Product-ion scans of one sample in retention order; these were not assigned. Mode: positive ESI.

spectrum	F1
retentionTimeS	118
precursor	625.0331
MZ = 623.030; intensity = 36
MZ = 622.029; intensity = 100
MZ = 558.014; intensity = 7
MZ = 541.010; intensity = 4
MZ = 540.005; intensity = 17
MZ = 477.990; intensity = 6
MZ = 475.994; intensity = 6
MZ = 393.970; intensity = 7
MZ = 289.945; intensity = 4
MZ = 287.946; intensity = 4
END

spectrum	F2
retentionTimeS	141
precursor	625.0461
MZ = 623.032; intensity = 39
MZ = 622.029; intensity = 100
MZ = 558.014; intensity = 5
MZ = 541.006; intensity = 4
MZ = 540.007; intensity = 16
MZ = 477.988; intensity = 6
MZ = 475.993; intensity = 3
MZ = 455.983; intensity = 6
MZ = 393.973; intensity = 6
MZ = 331.954; intensity = 3
END

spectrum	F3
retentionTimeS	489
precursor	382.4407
MZ = 382.442; intensity = 100
MZ = 276.865; intensity = 11
MZ = 229.079; intensity = 11
MZ = 215.261; intensity = 11
MZ = 214.253; intensity = 27
MZ = 212.256; intensity = 10
MZ = 161.097; intensity = 11
MZ = 133.926; intensity = 10
MZ = 124.998; intensity = 10
MZ = 111.972; intensity = 11
END

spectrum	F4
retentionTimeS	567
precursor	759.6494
MZ = 759.645; intensity = 8
MZ = 352.803; intensity = 9
MZ = 284.810; intensity = 8
MZ = 281.052; intensity = 8
MZ = 187.103; intensity = 8
MZ = 185.079; intensity = 15
MZ = 184.076; intensity = 100
MZ = 146.983; intensity = 22
MZ = 110.070; intensity = 8
MZ = 86.097; intensity = 9
END

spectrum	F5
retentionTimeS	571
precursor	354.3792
MZ = 354.379; intensity = 99
MZ = 286.299; intensity = 12
MZ = 284.299; intensity = 100
MZ = 184.063; intensity = 11
MZ = 172.088; intensity = 12
MZ = 142.130; intensity = 10
MZ = 134.062; intensity = 10
MZ = 108.090; intensity = 10
MZ = 107.063; intensity = 11
MZ = 89.058; intensity = 10
END

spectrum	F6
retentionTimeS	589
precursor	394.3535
MZ = 394.354; intensity = 100
MZ = 355.257; intensity = 1
MZ = 324.257; intensity = 1
MZ = 323.264; intensity = 6
MZ = 322.259; intensity = 21
MZ = 251.170; intensity = 1
MZ = 195.106; intensity = 1
MZ = 174.994; intensity = 1
MZ = 135.101; intensity = 3
MZ = 134.100; intensity = 17
END

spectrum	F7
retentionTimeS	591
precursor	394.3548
MZ = 394.354; intensity = 100
MZ = 392.339; intensity = 10
MZ = 323.264; intensity = 23
MZ = 322.257; intensity = 22
MZ = 310.325; intensity = 9
MZ = 250.087; intensity = 11
MZ = 158.968; intensity = 12
MZ = 134.097; intensity = 33
MZ = 129.067; intensity = 9
MZ = 90.977; intensity = 11
END

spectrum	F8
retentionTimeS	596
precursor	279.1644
MZ = 205.150; intensity = 12
MZ = 201.051; intensity = 32
MZ = 191.099; intensity = 12
MZ = 177.091; intensity = 11
MZ = 149.026; intensity = 100
MZ = 134.106; intensity = 11
MZ = 128.064; intensity = 11
MZ = 121.028; intensity = 11
MZ = 101.065; intensity = 15
MZ = 85.031; intensity = 12
END

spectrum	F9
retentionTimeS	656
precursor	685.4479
MZ = 685.448; intensity = 100
MZ = 665.470; intensity = 2
MZ = 608.400; intensity = 2
MZ = 553.344; intensity = 2
MZ = 552.345; intensity = 1
MZ = 497.281; intensity = 1
MZ = 496.277; intensity = 2
MZ = 495.270; intensity = 1
MZ = 440.212; intensity = 1
MZ = 87.047; intensity = 1
END

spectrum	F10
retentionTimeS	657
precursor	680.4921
MZ = 664.467; intensity = 23
MZ = 663.462; intensity = 36
MZ = 608.403; intensity = 39
MZ = 607.402; intensity = 69
MZ = 552.343; intensity = 32
MZ = 551.338; intensity = 100
MZ = 496.276; intensity = 30
MZ = 495.275; intensity = 90
MZ = 439.210; intensity = 21
MZ = 383.142; intensity = 12
END

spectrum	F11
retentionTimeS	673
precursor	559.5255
MZ = 559.526; intensity = 100
MZ = 557.400; intensity = 4
MZ = 513.764; intensity = 3
MZ = 491.658; intensity = 3
MZ = 297.140; intensity = 3
MZ = 263.094; intensity = 4
MZ = 217.074; intensity = 4
MZ = 184.894; intensity = 5
MZ = 183.058; intensity = 3
MZ = 158.965; intensity = 6
END

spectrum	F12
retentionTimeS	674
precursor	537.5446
MZ = 535.330; intensity = 13
MZ = 310.314; intensity = 6
MZ = 300.313; intensity = 8
MZ = 299.311; intensity = 19
MZ = 283.288; intensity = 22
MZ = 282.283; intensity = 100
MZ = 281.300; intensity = 28
MZ = 219.109; intensity = 5
MZ = 140.120; intensity = 5
MZ = 133.991; intensity = 5
END

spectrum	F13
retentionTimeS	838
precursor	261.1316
MZ = 261.129; intensity = 100
MZ = 220.171; intensity = 10
MZ = 189.089; intensity = 11
MZ = 159.080; intensity = 10
MZ = 151.117; intensity = 9
MZ = 149.064; intensity = 11
MZ = 148.119; intensity = 16
MZ = 107.060; intensity = 13
MZ = 105.071; intensity = 15
MZ = 104.051; intensity = 9
END

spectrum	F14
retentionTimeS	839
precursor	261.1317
MZ = 261.131; intensity = 100
MZ = 245.155; intensity = 9
MZ = 190.093; intensity = 10
MZ = 179.106; intensity = 11
MZ = 164.076; intensity = 7
MZ = 161.097; intensity = 9
MZ = 150.065; intensity = 7
MZ = 149.058; intensity = 8
MZ = 133.063; intensity = 9
MZ = 96.083; intensity = 6
END

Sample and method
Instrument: maXis
Run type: blank
Method: RPLC positive mode, maXis impact HD
Project: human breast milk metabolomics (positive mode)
